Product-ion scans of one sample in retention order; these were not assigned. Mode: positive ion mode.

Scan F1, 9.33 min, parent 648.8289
629.1981=100, 631.1986=40, 334.9804=33, 630.2069=29, 352.9510=23, 611.2153=16, 350.9660=14, 336.0107=8, 628.7423=7, 336.9893=7
630.8035=6, 632.3588=5, 351.9339=5, 547.2177=5, 353.9948=4, 612.1431=4, 404.2892=3, 354.9468=3, 448.9586=3, 212.8008=2
515.2108=2, 404.9330=2, 218.9373=2, 611.7190=2, 520.1277=2, 184.9014=2, 245.7418=2, 441.1748=2, 572.5228=2

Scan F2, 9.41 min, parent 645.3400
350.9478=100, 628.1915=35, 352.9371=32, 627.2601=32, 626.2133=31, 351.9530=21, 348.9194=20, 349.9880=16, 370.9383=5, 252.8074=5
348.0177=5, 344.0271=5, 346.9280=5, 526.1016=5, 222.8251=5, 505.0844=5, 369.1416=4, 372.9873=4, 402.8278=4, 349.0784=4
300.0872=4, 332.9237=4, 329.9073=4, 627.7805=3, 610.3672=3, 261.7723=3, 405.1533=3, 367.8969=3, 492.1341=3, 615.3377=3
186.9115=3, 320.9202=3, 207.0843=3, 217.8344=3, 506.0128=3, 394.3356=3

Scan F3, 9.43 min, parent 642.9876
626.2107=100, 347.9317=92, 349.9562=88, 348.9207=83, 350.9700=48, 625.1195=33, 599.1644=30, 585.1809=28, 329.9392=27, 331.9716=24
627.2889=22, 624.3341=22, 293.0360=19, 370.6790=19, 292.0501=17, 491.9948=17, 400.3080=14, 347.0676=13, 625.8063=13, 283.8657=13
259.1895=12, 624.1202=12, 365.8524=11, 469.1479=11, 623.0879=10, 543.0762=10, 471.2379=10, 371.3656=9, 588.0610=9, 219.7718=9
500.0840=9, 243.9251=9, 372.2742=9, 426.2107=9, 350.3235=9, 607.3358=9

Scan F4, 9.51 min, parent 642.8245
347.9540=100, 348.9445=96, 349.9666=71, 626.2601=32, 585.1942=21, 293.0519=21, 350.9322=18, 347.0192=17, 625.3207=16, 528.1031=16
402.9238=16, 402.4612=15, 582.9491=15, 514.1378=15, 294.0840=13, 612.1129=13, 345.9291=13, 198.9772=13, 278.9376=12, 283.9289=12
371.0348=11, 571.0971=11, 568.1791=11, 437.1799=11, 543.9913=11, 329.9817=11, 329.7563=10, 275.7921=10, 447.0848=10, 372.2430=10
624.1520=10, 367.8564=9, 390.9838=9, 533.0603=9, 624.3226=9, 301.8761=9

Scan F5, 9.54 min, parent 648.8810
629.2279=100, 631.2414=36, 630.2567=33, 353.1093=23, 350.9925=14, 348.9538=10, 632.0714=10, 317.0893=8, 349.8807=8, 632.3148=7
629.8583=6, 337.0002=5, 386.4650=5, 338.0713=5, 353.9914=4, 351.8609=4, 487.0005=4, 628.7878=4, 508.9746=4, 614.2665=3
325.9967=3, 335.0097=3, 628.4221=3, 387.4546=3, 401.0426=3, 615.1804=3, 446.0217=3, 477.1349=3, 333.8347=2, 388.9648=2
317.9594=2, 611.9874=2, 490.0016=2, 492.2440=2, 295.8655=2, 619.4904=2

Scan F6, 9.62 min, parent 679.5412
536.1113=100, 350.9592=32, 537.1715=30, 407.9241=26, 508.0591=22, 347.9923=21, 539.1523=21, 509.1300=21, 511.1022=19, 365.9420=18
510.0422=15, 518.1497=14, 368.9402=13, 364.9965=12, 348.9445=12, 364.0054=12, 662.4022=11, 370.1084=11, 349.9417=10, 366.9850=9
535.6403=9, 308.8413=9, 521.1158=9, 519.1185=9, 403.8637=8, 660.2511=8, 518.7545=7, 422.8090=7, 535.0864=7, 661.3862=7
402.3707=7, 361.9618=7, 642.2378=6, 349.1208=6, 490.9918=6, 402.7700=6

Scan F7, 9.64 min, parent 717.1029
677.3653=100, 698.2421=65, 697.3360=60, 627.2488=45, 658.2542=44, 700.3083=37, 699.2485=32, 423.0146=26, 387.0325=25, 362.3037=21
338.9927=21, 634.7133=19, 545.0790=18, 528.1158=17, 634.0566=17, 469.3676=17, 573.9596=17, 654.1782=17, 575.0560=17, 419.0048=16
626.3036=16, 420.9911=15, 604.1475=15, 452.8656=14, 683.2643=14, 425.8080=14, 291.9603=13, 444.9527=13, 547.1451=13, 384.0218=13
682.1873=12, 698.9974=12, 421.9731=12, 350.0574=12, 699.4756=12, 348.0530=12

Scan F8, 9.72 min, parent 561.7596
543.3129=100, 525.3782=78, 544.3466=58, 419.1898=40, 431.2731=40, 445.1936=36, 449.1752=32, 507.2467=29, 526.3160=29, 417.2388=25
432.1161=25, 433.2895=25, 432.9939=22, 421.1075=22, 320.1160=21, 335.2150=20, 293.0381=20, 307.0468=20, 447.1899=18, 413.1692=15
405.0905=15, 400.1374=15, 446.0991=13, 283.0301=13, 391.1943=13, 419.3520=13, 477.2788=13, 545.4396=12, 399.1642=12, 463.3665=12
434.2224=12, 436.1559=11, 287.0075=10, 542.1721=10, 255.0745=10, 301.0736=10

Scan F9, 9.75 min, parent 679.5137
662.4037=100, 368.9805=82, 663.7416=82, 534.0843=80, 367.2100=67, 660.2184=65, 661.0056=64, 643.2265=59, 663.2376=53, 524.9595=52
546.2296=45, 642.3971=45, 579.1727=44, 338.0531=41, 636.0242=40, 348.1207=39, 513.3033=39, 544.9913=39, 334.9946=36, 298.8656=34
292.9905=34, 563.0857=34, 502.1156=33, 475.1493=33, 637.3654=32, 523.0285=31, 347.8709=31, 659.6991=30, 402.8658=30, 346.9161=29
383.8646=27, 537.9630=27, 649.4276=26, 227.9593=23, 507.2413=23, 366.0840=23

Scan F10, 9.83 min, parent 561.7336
525.3618=100, 228.0841=80, 454.1780=76, 404.9904=62, 543.3341=61, 291.8659=51, 400.0845=49, 479.3031=41, 354.0838=35, 247.8344=35
422.1466=35, 439.7095=33, 434.0216=33, 445.1463=30, 377.0523=26, 433.0517=22, 293.1763=20, 526.0529=18, 502.6768=18, 251.1462=17
542.0565=16, 544.1420=10, 380.9540=8, 414.9146=8, 198.0183=8, 500.3240=5

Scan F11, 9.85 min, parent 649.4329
352.9393=100, 350.9509=34, 352.0090=21, 354.9426=15, 353.9721=12, 631.2830=11, 630.2475=11, 349.9257=9, 334.9667=6, 629.3370=6
226.9120=5, 335.9934=5, 632.2936=4, 371.0005=4, 208.8912=4, 184.8581=3, 333.0351=3, 322.9631=3, 198.9043=3, 369.9537=3
464.1964=2, 336.9375=2, 268.9814=2, 517.0845=2, 230.9301=2

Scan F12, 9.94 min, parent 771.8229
685.2982=100, 686.3177=41, 645.1263=20, 523.1338=20, 687.2833=19, 507.0887=18, 508.0730=14, 418.9927=14, 286.9090=12, 479.0564=11
551.2095=9, 646.3153=9, 463.0211=8, 374.9325=8, 420.0940=7, 331.0404=7, 434.9968=7, 552.1097=6, 727.4246=6, 699.3938=6
509.2281=6, 358.9637=6, 753.3488=6, 314.9734=5, 691.2133=5, 526.1711=5, 549.8171=5, 390.9821=5, 700.2842=5, 736.3245=5
546.8260=4, 699.1826=4, 754.2296=4, 431.9700=4, 426.2100=4, 448.0355=4

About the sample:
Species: Fungi
Mass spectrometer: amaZon X
Preparation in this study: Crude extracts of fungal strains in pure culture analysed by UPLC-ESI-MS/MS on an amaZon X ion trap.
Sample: setting: root endosphere isolate; material: crude extract of pure fungal culture; method: UPLC-ESI-MS/MS, amaZon X
Data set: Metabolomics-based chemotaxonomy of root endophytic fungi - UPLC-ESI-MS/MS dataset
